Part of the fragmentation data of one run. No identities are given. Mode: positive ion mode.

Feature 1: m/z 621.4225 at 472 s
70-100%: 74.0970 | 30-70%: 183.1622 | 10-30%: 147.1855 | 0-10%: 80.0980	185.1592	223.2223	223.2422	357.1955

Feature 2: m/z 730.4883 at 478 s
70-100%: 74.0970 | 30-70%: 183.1624 | 10-30%: 218.1316 | 0-10%: 58.0140	147.1854	185.1594	233.9765	250.8114	303.3163	587.8096

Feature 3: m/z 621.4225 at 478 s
70-100%: 74.0970 | 30-70%: 183.1621 | 10-30%: 185.1589	218.0288 | 0-10%: 62.8867	147.1856	297.0482	390.9556	570.8198

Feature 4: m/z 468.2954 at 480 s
70-100%: 74.0970 | 10-30%: 57.0706 | 0-10%: 101.0603	303.3208

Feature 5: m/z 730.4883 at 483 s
70-100%: 74.0970	183.1623 | 10-30%: 147.1856	185.1590	218.0008 | 0-10%: 57.0707	217.9749	250.9947	292.2285	303.3298	403.2923	516.5916

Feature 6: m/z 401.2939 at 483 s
70-100%: 74.0970 | 10-30%: 183.1628	218.1248

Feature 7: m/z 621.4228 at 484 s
70-100%: 74.0970 | 30-70%: 183.1621 | 10-30%: 221.1655 | 0-10%: 85.9853	147.1860	185.1597	220.1282	444.0145

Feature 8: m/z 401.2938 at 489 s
70-100%: 74.0970 | 10-30%: 183.1620 | 0-10%: 147.1852	303.3317

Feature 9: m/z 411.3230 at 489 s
70-100%: 74.0970 | 10-30%: 57.0706	217.8834 | 0-10%: 53.9108	217.9096	303.3279	325.0695

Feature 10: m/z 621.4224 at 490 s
70-100%: 74.0970 | 30-70%: 183.1621 | 10-30%: 185.1590	621.4131 | 0-10%: 56.9783	57.0706	63.9938	93.9282	147.1855	220.0142	303.3448	522.0293

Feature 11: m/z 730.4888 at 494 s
70-100%: 74.0971	183.1623 | 10-30%: 147.1856	185.1593	218.1227 | 0-10%: 110.0745	285.7242	292.2264	303.3137

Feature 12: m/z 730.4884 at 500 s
70-100%: 74.0970	183.1620 | 10-30%: 147.1853	185.1593 | 0-10%: 69.0821	89.9075	110.0197	292.2268	303.3233

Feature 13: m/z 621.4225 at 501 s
70-100%: 74.0970 | 30-70%: 183.1625 | 10-30%: 621.4186 | 0-10%: 147.0398	147.1855	185.1587	202.0562	303.3320	412.1402	448.3775

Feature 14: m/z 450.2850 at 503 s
70-100%: 74.0970 | 10-30%: 57.0706	217.9996 | 0-10%: 79.4606

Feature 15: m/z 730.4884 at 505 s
70-100%: 74.0970	183.1622 | 10-30%: 147.1854	185.1584 | 0-10%: 107.0582	127.0234	136.9733	155.8915	212.8638	401.2913	488.2878	511.2952

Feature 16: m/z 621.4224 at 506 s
70-100%: 74.0970 | 30-70%: 183.1623	217.0339 | 10-30%: 185.1593 | 0-10%: 88.0711	116.0107	147.1850	220.0304	244.9259	278.9023	279.1005	303.3377	394.0938	512.0336	578.1108	585.4124

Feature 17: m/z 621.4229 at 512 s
70-100%: 74.0971 | 30-70%: 183.1622 | 10-30%: 147.1852	217.8920	217.9196 | 0-10%: 58.0770	185.1592	253.7304	303.3389	318.8198	323.8454	588.8200

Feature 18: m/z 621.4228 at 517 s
70-100%: 74.0970 | 30-70%: 183.1624 | 10-30%: 185.1599 | 0-10%: 147.1857	303.3252	476.2167

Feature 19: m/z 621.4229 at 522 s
70-100%: 74.0970 | 30-70%: 183.1623 | 10-30%: 185.1585	218.2604 | 0-10%: 57.0706	66.0827	80.9004	147.1856	303.3367

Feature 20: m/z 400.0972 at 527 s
70-100%: 74.0970 | 10-30%: 57.0705 | 0-10%: 79.9864	191.1787	303.3419

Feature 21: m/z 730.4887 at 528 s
70-100%: 74.0970	183.1622 | 10-30%: 147.1852	185.1589	217.0400 | 0-10%: 294.2258	303.3384	401.2953	403.2889	448.0921	554.8691

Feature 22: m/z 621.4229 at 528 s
70-100%: 74.0970 | 30-70%: 183.1620 | 10-30%: 185.1582 | 0-10%: 147.1857	170.8782	303.3316

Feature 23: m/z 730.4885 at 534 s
70-100%: 74.0970	183.1622 | 10-30%: 147.1859	185.1596	217.0273 | 0-10%: 118.9515	234.1095	268.8844	292.2265	303.3268	332.9237	378.0457	403.2868	459.0247

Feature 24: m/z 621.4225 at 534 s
70-100%: 74.0970 | 30-70%: 183.1623 | 10-30%: 185.1590 | 0-10%: 147.1856	222.1118	223.2217	226.7389	242.8085	581.0346

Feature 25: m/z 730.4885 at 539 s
70-100%: 74.0971	183.1623 | 30-70%: 217.0296 | 10-30%: 147.1856	185.1590 | 0-10%: 134.9780	168.8277	292.2314	294.2246	303.3406	534.3554

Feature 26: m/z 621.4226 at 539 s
70-100%: 74.0971 | 30-70%: 183.1624 | 10-30%: 147.1857 | 0-10%: 116.8904	185.1591	251.2818

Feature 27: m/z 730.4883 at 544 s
70-100%: 74.0970 | 30-70%: 183.1622 | 10-30%: 147.1852	185.1591	217.0212	217.0473 | 0-10%: 303.3419	360.1661	418.5056

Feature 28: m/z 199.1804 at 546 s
70-100%: 69.0705 | 30-70%: 74.0970	111.1171 | 10-30%: 55.0549	100.0761 | 0-10%: 57.0705	71.0497	72.0450	83.0859	86.0605	87.0637	128.9505	146.9612

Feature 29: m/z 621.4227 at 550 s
70-100%: 74.0970 | 30-70%: 183.1624 | 10-30%: 185.1592 | 0-10%: 147.1850	221.0197	459.2352

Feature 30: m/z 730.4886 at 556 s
70-100%: 74.0970	183.1624 | 30-70%: 217.0272 | 10-30%: 147.1853	185.1591 | 0-10%: 292.2267	303.3167

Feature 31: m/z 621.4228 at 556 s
70-100%: 74.0971 | 30-70%: 183.1623 | 10-30%: 185.1591 | 0-10%: 113.9864	147.1855	303.3150	303.3488	308.1143	538.9028	551.2360

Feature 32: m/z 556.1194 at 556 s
70-100%: 74.0970 | 30-70%: 218.0151 | 10-30%: 57.0706 | 0-10%: 105.0957	303.3102	303.3446

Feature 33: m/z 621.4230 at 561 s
70-100%: 74.0971 | 30-70%: 183.1622 | 10-30%: 220.9845 | 0-10%: 125.8435	147.1855	148.9837	185.1591	303.2494

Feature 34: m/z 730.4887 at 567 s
70-100%: 74.0970	183.1623 | 10-30%: 147.1855	185.1584 | 0-10%: 57.0706	294.2220	303.3188	354.1563	374.0543

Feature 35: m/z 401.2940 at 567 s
70-100%: 74.0970 | 10-30%: 217.0144	217.0418 | 0-10%: 119.8781	147.1861	183.1616	217.7784	303.3418	343.1313

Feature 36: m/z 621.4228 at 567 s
70-100%: 74.0970 | 30-70%: 183.1622 | 10-30%: 185.1595 | 0-10%: 117.0027	147.1850	190.0790	303.3403	423.3885

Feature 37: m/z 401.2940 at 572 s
70-100%: 74.0970 | 10-30%: 183.1620	217.0148	217.0416	343.1312 | 0-10%: 182.9244	303.3174	303.3507	331.9809

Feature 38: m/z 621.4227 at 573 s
70-100%: 74.0970 | 30-70%: 183.1625 | 10-30%: 185.1597	217.7660 | 0-10%: 100.8816	147.1858	227.0992	303.3098	303.3437

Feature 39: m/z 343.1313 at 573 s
70-100%: 343.1321 | 30-70%: 219.9167 | 10-30%: 74.0970	131.0490 | 0-10%: 66.9449	121.0634

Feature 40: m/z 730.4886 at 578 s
70-100%: 74.0970	183.1623 | 10-30%: 147.1855	185.1592 | 0-10%: 194.2469	220.1526	220.1777	251.2491	292.2277	329.3532	368.3363	618.8678	687.6292

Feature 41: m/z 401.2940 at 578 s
70-100%: 74.0970 | 30-70%: 217.0274 | 10-30%: 343.1292 | 0-10%: 57.0707	80.9484	147.1859	183.0633	183.1617	273.9094	298.3046	303.3120	303.3450	401.2916

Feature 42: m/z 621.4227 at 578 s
70-100%: 74.0970 | 30-70%: 183.1622 | 10-30%: 147.1856	185.1587 | 0-10%: 53.9962	341.9063	450.1859

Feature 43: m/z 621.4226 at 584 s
70-100%: 74.0970 | 30-70%: 183.1621 | 10-30%: 147.1852	185.1590 | 0-10%: 124.0300	285.3030	306.1965	312.3452	472.5573	533.8627

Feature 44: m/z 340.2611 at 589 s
70-100%: 74.0970 | 30-70%: 98.9846 | 10-30%: 57.0707	217.8998 | 0-10%: 155.0466	303.3253

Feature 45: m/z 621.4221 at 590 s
70-100%: 74.0970 | 30-70%: 183.1619	621.4199 | 10-30%: 147.1851	185.1592 | 0-10%: 99.8638	152.0349	153.9278	221.9905	383.0706

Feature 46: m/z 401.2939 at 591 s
70-100%: 74.0970 | 10-30%: 183.1623	343.1308 | 0-10%: 65.0778	76.8821	80.9479	83.0386	105.0356	165.0138	171.1166	220.8600	220.8847	346.8940	361.8219

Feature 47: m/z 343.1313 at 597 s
70-100%: 343.1312 | 10-30%: 133.0648	135.0441 | 0-10%: 83.0494	85.0724	95.0862	183.8278	221.0698	221.0921

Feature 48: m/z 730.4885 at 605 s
70-100%: 74.0970	183.1624 | 10-30%: 147.1855	185.1584 | 0-10%: 57.0707	162.8029	185.1425	239.7617	261.9229	292.2289	337.0558	429.0772

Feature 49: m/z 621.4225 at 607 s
70-100%: 74.0970 | 30-70%: 183.1622 | 10-30%: 147.1852	185.1591	220.7829 | 0-10%: 65.9885	215.0202	304.8146	352.2595

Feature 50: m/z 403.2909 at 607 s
70-100%: 74.0970 | 10-30%: 343.1307	375.1702 | 0-10%: 69.0703	183.1630	224.8197	345.1262	386.3331

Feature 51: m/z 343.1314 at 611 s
70-100%: 343.1305 | 0-10%: 67.0548	133.0996	138.9620	178.1404	215.8725	251.1785	268.7337	293.8438

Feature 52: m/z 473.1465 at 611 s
70-100%: 409.1748	473.1457 | 0-10%: 74.0969

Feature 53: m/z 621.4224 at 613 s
70-100%: 74.0970 | 30-70%: 183.1627 | 10-30%: 147.1851	185.1590	218.1410 | 0-10%: 286.1614	470.7503	495.1280	530.2214	621.4158

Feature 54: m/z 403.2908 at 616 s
70-100%: 74.0971 | 10-30%: 219.8111	375.1694 | 0-10%: 51.9868	89.0382	183.1615	284.3558	343.1317	398.1814

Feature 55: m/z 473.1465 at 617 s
70-100%: 409.1746	473.1465 | 10-30%: 216.9952 | 0-10%: 74.0968	80.9483	303.3170

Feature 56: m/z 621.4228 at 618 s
70-100%: 74.0970 | 30-70%: 183.1623 | 10-30%: 185.1588 | 0-10%: 147.1856	178.8644

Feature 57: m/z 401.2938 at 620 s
70-100%: 74.0970 | 10-30%: 183.1620	343.1295 | 0-10%: 51.0222	80.9484	147.1846	157.1434	303.3182

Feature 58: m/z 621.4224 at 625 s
70-100%: 74.0970	183.1623 | 10-30%: 147.1854	185.1592 | 0-10%: 74.9962	542.1860

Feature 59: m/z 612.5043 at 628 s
70-100%: 74.0970 | 10-30%: 303.3372 | 0-10%: 55.9669	57.0705	72.9840	74.9164	105.1003	122.9118	135.0942	139.8971

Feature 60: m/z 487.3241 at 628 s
70-100%: 487.3176 | 10-30%: 217.7780	429.3181 | 0-10%: 74.0969	76.9029	119.0655	216.9137	236.9563	303.3363	358.0651	371.1618

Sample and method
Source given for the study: environmental samples
Mass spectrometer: Q Exactive
Sample: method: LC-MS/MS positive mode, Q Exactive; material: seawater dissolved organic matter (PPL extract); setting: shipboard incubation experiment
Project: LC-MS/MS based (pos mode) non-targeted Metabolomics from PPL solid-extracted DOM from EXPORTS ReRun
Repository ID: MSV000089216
